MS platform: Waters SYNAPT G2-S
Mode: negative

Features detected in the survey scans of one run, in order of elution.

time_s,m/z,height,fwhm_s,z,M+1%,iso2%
344,173.082,3.1e2,472,-,-,-
344,527.314,2.7e2,116,-,-,-
344,165.021,1.8e2,159,-,-,-
344,789.979,1.4e2,29,-,-,-
347,171.103,2.6e2,44,-,-,-
347,554.262,2.3e2,75,-,-,-
347,86.987,2.0e2,20,-,-,-
347,338.125,1.8e2,23,-,-,-
347,178.977,1.7e2,29,-,-,-
347,145.931,1.7e2,29,-,-,-
347,182.010,1.3e2,20,-,-,-
352,156.895,2.6e2,26,-,-,-
352,168.030,2.4e2,38,-,-,-
352,796.511,2.3e2,14,-,-,-
352,336.229,2.3e2,81,-,-,-
352,229.144,2.0e2,43,-,-,-
352,1018.661,1.8e2,40,-,-,-
352,441.199,1.6e2,41,-,-,-
352,565.323,1.3e2,23,-,-,-
355,100.926,2.4e2,20,-,-,-
355,963.659,2.4e2,26,-,-,-
355,128.928,2.1e2,78,-,-,-
355,377.162,1.5e2,44,-,-,-
358,226.802,2.9e2,18,-,-,-
358,195.139,2.7e2,215,-,-,-
358,666.061,2.2e2,289,-,-,-
358,193.099,1.8e2,52,-,-,-
358,338.208,1.6e2,37,-,-,-
358,354.203,1.6e2,44,-,-,-
361,129.976,2.1e2,61,-,-,-
361,114.936,1.9e2,157,-,-,-
364,737.489,4.0e2,18,-,-,-
364,351.220,3.4e2,285,-,-,-
364,237.091,2.6e2,78,-,-,-
364,186.113,2.2e2,64,-,-,-
364,287.185,2.0e2,52,-,-,-
364,295.185,1.9e2,46,-,-,-
367,627.456,4.1e2,23,-,-,-
367,249.116,4.1e2,29,-,-,-
367,365.200,3.6e2,93,-,-,-
367,134.894,3.5e2,44,-,-,-
367,328.184,3.5e2,12,-,-,-
367,207.069,3.3e2,38,-,-,-
367,323.167,3.2e2,87,-,-,-
367,258.053,3.1e2,99,-,-,-
367,337.169,2.9e2,157,-,-,-
367,425.258,2.9e2,257,-,-,-
367,331.122,2.7e2,75,-,-,-
367,165.030,2.7e2,472,-,-,-
367,351.185,2.5e2,399,-,-,-
367,251.096,2.4e2,81,-,-,-
367,263.132,2.4e2,124,-,-,-
367,287.223,2.4e2,55,-,-,-
367,299.188,2.2e2,64,-,-,-
367,249.033,2.0e2,18,-,-,-
367,306.077,1.9e2,29,-,-,-
367,285.245,1.9e2,47,-,-,-
367,277.181,1.8e2,38,-,-,-
367,179.002,1.8e2,29,-,-,-
367,439.271,1.6e2,18,-,-,-
367,229.953,1.6e2,15,-,-,-
367,118.966,1.6e2,35,-,-,-
367,489.276,1.4e2,37,-,-,-
370,291.161,3.5e2,209,-,-,-
370,479.374,2.7e2,133,-,-,-
370,239.093,2.6e2,35,-,-,-
370,239.067,2.4e2,242,-,-,-
370,220.147,2.2e2,15,-,-,-
370,492.356,2.1e2,75,-,-,-
370,365.236,1.9e2,235,-,-,-
370,321.173,1.7e2,20,-,-,-
370,224.057,1.6e2,61,-,-,-
370,173.119,1.6e2,29,-,-,-
370,263.166,1.5e2,41,-,-,-
370,269.175,1.3e2,46,-,-,-
373,230.098,2.9e2,20,-,-,-
373,179.037,1.8e2,38,-,-,-
373,296.044,1.7e2,37,-,-,-
376,741.496,3.8e2,171,-,-,-
376,160.893,2.4e2,145,-,-,-
376,544.312,2.3e2,35,-,-,-
376,310.149,2.0e2,58,-,-,-
376,612.394,1.8e2,58,-,-,-
376,169.087,1.7e2,32,-,-,-
376,280.967,1.6e2,32,-,-,-
381,250.146,2.2e2,37,-,-,-
381,327.255,1.9e2,87,-,-,-
381,156.895,1.8e2,43,-,-,-
381,267.195,1.7e2,43,-,-,-
381,616.353,1.3e2,32,-,-,-
384,967.671,3.4e2,61,-,-,-
384,274.982,2.7e2,197,-,-,-
384,178.949,2.7e2,127,-,-,-
384,176.961,2.2e2,35,-,-,-
384,225.078,2.0e2,67,-,-,-
384,161.014,1.8e2,23,-,-,-
384,329.234,1.7e2,58,-,-,-
384,238.073,1.6e2,17,-,-,-
384,277.073,1.4e2,26,-,-,-
384,206.010,1.4e2,29,-,-,-
